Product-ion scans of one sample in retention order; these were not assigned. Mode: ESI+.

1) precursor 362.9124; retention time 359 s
300.896|294  226.954|588  158.959|999

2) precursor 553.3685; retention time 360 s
551.629|528  550.630|999  515.343|22  509.386|17  388.117|22  315.171|46  314.190|82  313.182|693  312.177|265  311.299|16  299.353|39  298.344|70  288.349|24  263.199|26  226.952|16  216.924|22

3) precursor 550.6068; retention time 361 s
547.389|54  509.384|71  507.362|201  481.401|54  313.181|999  312.177|572  299.346|51  298.925|41  298.350|316

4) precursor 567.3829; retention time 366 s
565.469|94  564.428|47  329.187|104  328.199|126  327.197|999  326.190|94  315.176|59  314.180|201  313.180|633  300.885|77  226.949|458  158.963|208

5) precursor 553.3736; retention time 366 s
551.627|489  551.444|28  551.368|21  550.625|999  509.386|45  314.199|29  313.177|162  312.177|62  311.293|43  298.343|102  158.959|25

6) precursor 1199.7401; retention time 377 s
1197.751|999  1196.744|20  1195.742|20  923.584|24  922.585|142  921.579|308  920.567|39  919.561|83  901.607|28  900.592|42  899.598|84  898.585|54  897.580|62  731.409|17  260.170|35  259.167|120  220.173|37  219.173|144

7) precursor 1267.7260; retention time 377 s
1203.803|19  1202.793|62  1201.786|253  1200.780|601  1199.774|999  1198.762|366  1197.760|493  1196.751|20  1195.744|16  922.591|28  921.588|52  919.565|32  901.643|16  900.606|23  899.623|18  897.586|32  323.167|14  259.179|21

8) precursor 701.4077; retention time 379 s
695.706|248  660.529|189  646.416|154  645.366|633  629.334|461  617.382|296  589.294|213  226.955|999  158.964|556

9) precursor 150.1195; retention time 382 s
136.150|81  135.147|999  134.139|146  120.118|22

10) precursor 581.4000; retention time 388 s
543.555|25  496.582|37  344.341|71  343.333|106  342.335|285  341.334|961  340.335|24  331.015|23  315.292|92  314.291|281  313.292|999  312.979|34  291.333|91  263.292|83  244.981|45  240.999|33  136.153|24

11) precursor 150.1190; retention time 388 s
136.150|142  135.147|999  134.136|117  122.130|10  121.127|15  120.118|46

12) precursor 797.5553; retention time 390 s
734.798|666  219.250|999  150.176|858

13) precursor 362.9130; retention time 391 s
227.035|441  160.021|392  159.013|999

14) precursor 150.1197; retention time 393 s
150.124|999  148.106|6  137.108|6  136.101|38  135.099|513  134.090|77  122.089|16  120.074|10

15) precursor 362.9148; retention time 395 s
226.945|421  158.962|999

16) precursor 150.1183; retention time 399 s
136.102|169  135.099|999  134.091|176  120.076|37

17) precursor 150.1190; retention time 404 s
136.102|120  135.099|999  134.091|121  121.083|11  120.073|27

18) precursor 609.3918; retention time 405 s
606.650|632  566.316|603  370.205|647  369.200|999

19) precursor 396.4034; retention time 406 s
341.360|195  340.354|999  284.292|437

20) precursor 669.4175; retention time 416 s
667.575|999  629.489|768

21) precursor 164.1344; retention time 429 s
162.114|375  150.114|616  149.114|832  148.102|208  135.097|999  134.091|924

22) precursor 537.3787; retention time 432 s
369.206|999

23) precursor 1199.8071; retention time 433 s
687.446|33  686.443|156  685.441|447  540.397|10  539.398|73  538.402|266  537.400|999

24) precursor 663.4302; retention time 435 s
608.390|52  607.390|135  553.337|35  552.329|197  551.328|385  497.275|55  496.267|390  495.265|999  441.208|26  440.206|201  439.203|604  385.142|15  384.141|79  383.139|310  328.082|21  327.077|110  307.106|23  251.048|24

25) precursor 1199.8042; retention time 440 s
687.443|44  686.438|207  685.434|459  540.397|16  539.397|107  538.397|308  537.394|999

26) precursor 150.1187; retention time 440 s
136.101|168  135.098|999  134.090|208  123.096|11  120.076|30

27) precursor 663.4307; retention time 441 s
638.056|67  621.512|57  608.398|46  607.395|151  552.336|110  551.338|226  497.288|75  496.269|379  495.263|999  440.206|218  439.198|633  384.142|77  383.139|321  327.075|110

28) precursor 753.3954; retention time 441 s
711.386|59  709.383|39  688.450|47  687.448|123  686.444|561  685.441|999

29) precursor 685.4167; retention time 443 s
661.469|621  552.329|999  441.219|712  440.202|893

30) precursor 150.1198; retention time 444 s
150.124|999  136.103|62  135.098|636  134.090|82  120.074|18  118.059|7

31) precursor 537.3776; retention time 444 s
535.437|977  369.202|999

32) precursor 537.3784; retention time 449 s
369.208|999

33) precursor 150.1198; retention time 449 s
150.123|999  148.101|6  136.102|82  135.099|596  134.091|97  122.088|12  120.074|10

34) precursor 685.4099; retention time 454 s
683.676|787  583.063|960  479.278|980  150.123|999

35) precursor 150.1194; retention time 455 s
136.102|84  135.099|999  134.091|135  122.093|13  121.085|11  120.075|27

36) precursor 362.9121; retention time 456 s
226.955|107  158.960|999

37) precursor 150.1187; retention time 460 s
136.102|103  135.099|999  134.090|131  121.083|12  120.076|28

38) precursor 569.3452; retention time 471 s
567.460|138  525.398|123  330.901|94  228.960|166  226.952|999  158.960|679

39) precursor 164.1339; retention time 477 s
164.137|999  149.114|103  148.110|55  135.099|369

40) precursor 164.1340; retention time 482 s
162.107|112  149.116|600  135.097|999  134.092|337

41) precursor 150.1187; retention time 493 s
136.100|128  135.099|999  134.092|176  121.080|15  120.075|31

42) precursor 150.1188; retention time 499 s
136.102|88  135.100|999  134.092|198  122.089|13  120.075|29

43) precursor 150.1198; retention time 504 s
148.102|14  136.101|102  135.099|999  134.091|212  121.078|12  120.075|56

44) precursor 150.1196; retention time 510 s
148.127|16  136.121|97  135.118|999  134.111|166  122.107|13  121.098|13  120.094|22

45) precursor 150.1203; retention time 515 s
136.121|76  135.117|999  134.111|196  122.108|12  120.090|21

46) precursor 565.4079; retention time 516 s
563.535|50  541.460|59  523.458|41  434.941|57  397.290|74  369.258|45  366.961|63  362.975|45  298.958|52  271.932|38  226.984|999  159.991|37  158.983|913

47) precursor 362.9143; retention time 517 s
361.402|149  232.094|267  230.090|122  226.987|337  158.982|999

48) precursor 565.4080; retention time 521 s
562.356|577  542.643|844  535.295|666  496.761|999  427.666|910  422.731|821  414.247|999  285.184|866  282.911|710  259.179|688  158.958|932

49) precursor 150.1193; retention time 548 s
150.122|999  136.101|96  135.099|536  134.092|139  120.075|49

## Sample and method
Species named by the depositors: Multiple
Mass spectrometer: micrOTOF-Q II
Preparation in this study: Ethyl acetate extracts of isolate cultures; LC-MS on micrOTOF-Q II.
Run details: strain: isolate 247; treatment: root exudate added; extract: ethyl acetate
MassIVE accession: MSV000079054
